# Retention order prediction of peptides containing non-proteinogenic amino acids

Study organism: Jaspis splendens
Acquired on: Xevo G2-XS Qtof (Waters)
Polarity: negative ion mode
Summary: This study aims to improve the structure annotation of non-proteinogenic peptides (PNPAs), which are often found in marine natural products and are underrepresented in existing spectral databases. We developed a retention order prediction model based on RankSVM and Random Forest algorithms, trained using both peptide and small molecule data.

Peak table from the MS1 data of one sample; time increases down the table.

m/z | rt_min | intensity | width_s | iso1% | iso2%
625.084 | 4.83 | 3.4e2 | 1 | - | -
354.123 | 4.83 | 3.1e2 | 1 | - | -
312.953 | 4.83 | 3.3e2 | 1 | - | -
376.114 | 4.84 | 2.8e2 | 2 | - | -
311.038 | 4.84 | 2.6e2 | 1 | - | -
299.042 | 4.84 | 6.1e2 | 1 | - | -
457.048 | 4.84 | 2.9e2 | 1 | - | -
164.045 | 4.84 | 2.5e2 | 1 | - | -
311.055 | 4.84 | 2.5e2 | 1 | - | -
479.994 | 4.84 | 3.9e2 | 1 | - | -
269.081 | 4.84 | 3.3e2 | 1 | - | -
177.019 | 4.84 | 2.4e2 | 1 | - | -
492.006 | 4.84 | 3.6e2 | 3 | - | -
278.991 | 4.85 | 3.8e2 | 1 | - | -
358.036 | 4.85 | 3.2e2 | 0 | - | -
623.100 | 4.85 | 2.4e2 | 1 | - | -
367.984 | 4.85 | 2.5e2 | 1 | - | -
246.968 | 4.85 | 2.4e2 | 0 | - | -
491.021 | 4.85 | 3.0e2 | 1 | - | -
455.053 | 4.85 | 3.6e2 | 1 | - | -
151.051 | 4.85 | 3.6e2 | 1 | - | -
738.148 | 4.85 | 2.4e2 | 1 | - | -
606.080 | 4.86 | 2.7e2 | 1 | 42 | -
490.020 | 4.86 | 3.9e2 | 1 | - | -
432.127 | 4.86 | 3.0e2 | 1 | - | -
596.068 | 4.86 | 2.5e2 | 1 | - | -
354.101 | 4.87 | 3.5e2 | 1 | - | -
375.102 | 4.87 | 3.8e2 | 1 | - | -
116.934 | 4.88 | 3.9e2 | 1 | - | -
375.107 | 4.88 | 3.0e2 | 1 | - | -
163.033 | 4.88 | 2.6e2 | 1 | - | -
152.050 | 4.89 | 3.9e2 | 0 | - | -
299.043 | 4.89 | 4.3e2 | 1 | - | -
433.105 | 4.89 | 2.8e2 | 1 | - | -
152.047 | 4.91 | 2.5e2 | 1 | - | -
299.046 | 4.91 | 5.1e2 | 1 | 28 | -
159.101 | 4.91 | 2.4e2 | 1 | - | -
353.103 | 4.92 | 3.6e2 | 1 | - | -
179.030 | 4.93 | 3.4e2 | 1 | - | -
145.930 | 4.94 | 3.4e2 | 1 | - | -
